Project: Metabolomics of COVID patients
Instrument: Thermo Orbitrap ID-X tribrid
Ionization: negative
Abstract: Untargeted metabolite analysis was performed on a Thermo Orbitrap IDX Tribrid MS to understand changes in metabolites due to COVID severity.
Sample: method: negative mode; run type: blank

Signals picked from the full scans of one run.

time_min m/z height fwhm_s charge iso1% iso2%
14.41 429.0072 1.6e4 7 - - -
14.41 446.9975 1.5e4 5 - - -
14.41 89.9238 1.5e4 9 - - -
14.41 289.0027 1.4e4 13 - - -
14.41 516.2301 1.4e4 5 - - -
14.41 427.0112 1.4e4 6 - - -
14.41 257.0973 1.4e4 4 - - -
14.41 528.8327 1.4e4 8 - - -
14.41 231.9264 3.6e5 16 1 4 -
14.41 322.8794 2.8e5 15 - - -
14.41 390.8656 1.4e5 15 - - -
14.41 458.8515 1.0e5 14 - - -
14.41 452.8347 7.1e4 14 - - -
14.41 496.2149 2.4e4 8 - - -
14.41 506.8411 2.3e4 17 - - -
14.41 229.9320 1.9e4 14 - - -
14.41 538.8193 1.8e4 18 - - -
14.41 644.8374 1.7e4 3 - - -
14.41 278.8906 1.6e4 10 - - -
14.41 256.9794 1.5e4 3 - - -
14.41 419.8830 1.5e4 20 - - -
14.41 191.0092 1.4e4 3 - - -
14.42 504.2465 2.6e5 10 1 27 -
14.42 518.2255 2.0e5 10 1 30 -
14.42 518.8204 9.5e4 13 - - -
14.42 586.8069 5.5e4 14 - - -
14.42 217.9475 5.4e4 19 - - -
14.42 402.8478 4.6e4 14 - - -
14.42 335.8543 3.7e4 6 - - -
14.42 244.9962 2.8e4 14 - - -
14.42 536.7930 2.4e4 10 - - -
14.42 163.9741 2.4e4 10 - - -
14.42 191.9254 2.1e4 13 - - -
14.42 335.1822 2.1e4 13 - - -
14.42 311.0058 2.0e4 11 - - -
14.42 333.9235 1.9e4 15 - - -
14.42 263.0054 1.9e4 8 - - -
14.42 474.8238 1.9e4 11 - - -
14.42 502.2513 1.8e4 9 - - -
14.42 386.9810 1.8e4 26 - - -
14.42 457.8545 1.7e4 6 - - -
14.42 290.9806 1.7e4 3 - - -
14.42 299.0056 1.6e4 14 - - -
14.42 114.9468 1.6e4 13 - - -
14.42 262.9870 1.5e4 9 - - -
14.42 338.8666 1.5e4 6 - - -
14.43 319.8822 1.6e5 9 - - -
14.43 338.8514 5.9e4 11 - - -
14.43 242.9806 4.8e4 147 - - -
14.43 299.9123 3.8e4 16 - - -
14.43 222.9452 3.2e4 10 - - -
14.43 347.9024 2.9e4 16 - - -
14.43 455.8543 2.9e4 9 - - -
14.43 393.8851 2.4e4 10 - - -
14.43 592.8240 2.0e4 6 - - -
14.43 376.9769 1.9e4 12 - - -
14.43 339.0001 1.7e4 10 - - -
14.43 313.1577 1.6e4 17 - - -
14.43 222.8732 1.6e4 5 - - -
14.43 323.8762 1.4e4 3 - - -
14.43 582.2225 3.1e4 11 - - -
14.43 334.2427 2.0e4 8 - - -
14.43 800.5300 1.9e4 3 - - -
14.43 114.9874 1.7e4 13 - - -
14.43 330.9941 1.4e4 4 - - -
14.44 388.8652 2.1e5 13 - - -
14.44 258.9100 2.0e5 13 - - -
14.44 189.9273 1.2e5 10 - - -
14.44 494.2180 7.9e4 8 1 19 -
14.44 177.9529 6.5e4 11 - - -
14.44 257.9132 6.1e4 9 - - -
14.44 136.9068 4.7e4 10 - - -
14.44 387.8683 3.7e4 9 - - -
14.44 135.8990 3.5e4 8 - - -
14.44 449.8374 2.1e4 8 - - -
14.44 470.8336 2.0e4 15 - - -
14.44 276.8903 2.0e4 13 - - -
14.44 534.7928 2.0e4 8 - - -
14.44 233.9251 1.8e4 11 - - -
14.44 267.9283 1.4e4 3 - - -
14.45 394.8820 1.4e5 13 - - -
14.45 427.2246 1.3e5 14 1 23 -
14.45 207.9629 8.9e4 10 - - -
14.45 336.8510 5.9e4 8 - - -
14.45 524.8376 5.4e4 14 - - -
14.45 318.8838 4.4e4 13 - - -
14.45 182.8925 3.5e4 13 - - -
14.45 454.8298 3.3e4 14 - - -
14.45 176.9481 2.9e4 37 - - -
14.45 167.9245 1.9e4 7 - - -
14.45 353.1923 1.8e4 8 - - -
14.45 392.8868 1.4e4 3 - - -
14.45 222.9421 1.4e4 6 - - -
14.46 320.8790 7.2e5 13 1 5 6
14.46 146.9353 3.6e5 13 - - -
14.46 456.8513 1.7e5 14 - - -
14.46 211.9133 1.5e5 9 - - -
14.46 326.8960 1.2e5 14 - - -
14.46 450.8343 1.1e5 13 - - -
14.46 508.1969 8.9e4 9 1 29 39
14.46 213.9103 6.0e4 8 - - -
14.46 102.9466 5.7e4 14 - - -
14.46 188.9288 5.5e4 9 - - -
14.46 145.9384 4.9e4 12 - - -
14.46 253.9129 4.6e4 7 - - -
14.46 430.8522 3.4e4 9 - - -
14.46 351.8966 2.9e4 15 - - -
14.46 325.8989 2.9e4 10 - - -
14.46 468.8067 2.6e4 11 - - -
14.46 472.8234 2.5e4 7 - - -
14.46 466.8061 2.3e4 11 - - -
14.46 492.8216 2.3e4 15 - - -
14.46 340.8466 2.2e4 10 - - -
14.46 424.8354 2.0e4 15 - - -
14.46 654.7925 1.7e4 2 - - -
14.46 490.2311 1.6e4 3 - - -
14.46 406.8379 1.5e4 4 - - -
14.46 256.9148 1.5e4 12 - - -
14.46 174.9564 4.2e4 6 - - -
14.46 362.8664 4.0e4 14 - - -
14.46 310.8505 2.4e4 18 - - -
14.46 342.8471 2.2e4 14 - - -
14.46 170.8670 2.2e4 11 - - -
14.46 172.8640 1.8e4 5 - - -
14.46 389.8682 1.5e4 11 - - -
14.46 138.9038 1.4e4 4 - - -
14.46 179.8987 1.4e4 3 - - -
14.46 307.1879 1.4e4 6 - - -
14.47 428.2270 2.4e4 3 - - -
14.47 144.9400 2.1e4 14 - - -
14.47 393.1630 2.1e4 11 - - -
14.47 353.9193 2.0e4 16 - - -
14.47 201.8847 1.9e4 3 - - -
14.47 243.8843 1.6e4 5 - - -
14.48 229.0488 4.1e4 15 - - -
14.48 307.1515 3.9e4 12 - - -
14.48 225.8922 3.4e4 9 - - -
14.48 401.9096 2.5e4 19 - - -
14.48 131.9446 1.7e4 7 - - -
14.48 517.8237 1.6e4 9 - - -
14.48 379.1476 1.4e4 7 - - -
14.48 117.9165 1.4e4 8 - - -
14.48 498.2789 1.8e4 5 - - -
14.48 318.9952 1.7e4 3 - - -
14.48 212.9917 1.6e4 13 - - -
14.49 246.8995 1.4e4 8 - - -
14.50 294.8789 3.0e4 13 - - -
14.50 230.9809 2.9e4 13 - - -
14.50 262.9118 2.5e4 5 - - -
14.51 369.1660 5.4e4 9 1 22 -
14.51 130.9897 4.6e4 12 - - -
14.51 190.8865 3.3e4 4 - - -
14.51 136.8692 3.1e4 6 - - -
14.51 271.8933 2.4e4 13 - - -
14.51 218.9837 2.2e4 8 - - -
14.51 146.8976 2.2e4 4 - - -
14.51 232.9095 2.1e4 12 - - -
14.51 402.8760 2.0e4 3 - - -
14.51 244.9023 1.9e4 10 - - -
14.51 390.8513 1.9e4 21 - - -
14.51 213.0180 1.8e4 13 - - -
14.51 341.1716 1.7e4 5 - - -
14.51 182.8548 1.5e4 4 - - -
14.51 230.8863 1.5e4 4 - - -
14.51 194.9841 6.1e4 17 - - -
14.51 328.8731 5.1e4 3 - - -
14.51 198.9181 5.1e4 4 - - -
14.51 180.8580 3.3e4 6 - - -
14.51 188.8896 3.1e4 4 - - -
14.51 144.9008 2.6e4 4 - - -
14.51 134.8723 2.0e4 6 - - -
14.51 202.9138 1.9e4 4 - - -
14.51 276.8682 1.8e4 9 - - -
14.51 110.9407 1.4e4 4 - - -
14.52 367.1503 7.7e4 9 1 25 -
14.52 200.9150 3.0e4 4 - - -
14.52 463.2741 2.6e4 4 - - -
14.52 413.1914 2.5e4 9 - - -
14.52 330.8700 2.3e4 3 - - -
14.52 174.9225 2.3e4 19 - - -
14.52 248.8965 2.2e4 14 - - -
14.52 396.8592 1.9e4 3 3 111 -
14.52 330.8315 1.8e4 5 - - -
14.52 514.2736 1.5e4 6 - - -
14.53 260.8962 7.0e4 14 - - -
14.53 245.0434 5.6e4 9 - - -
14.53 200.8765 4.0e4 8 - - -
14.53 156.9262 2.9e4 4 - - -
14.53 437.2753 2.5e4 3 - - -
14.53 340.8785 2.2e4 15 - - -
14.53 512.2579 1.9e4 5 - - -
14.53 266.9041 1.9e4 4 - - -
14.53 270.8920 1.8e4 12 - - -
14.53 526.2371 1.7e4 6 - - -
14.53 158.9250 1.7e4 3 - - -
14.53 332.8686 1.6e4 3 - - -
14.53 256.9679 1.6e4 3 - - -
14.53 85.9447 1.5e4 9 - - -
14.53 269.8932 1.5e4 11 - - -
14.53 528.2526 5.6e4 5 1 35 -
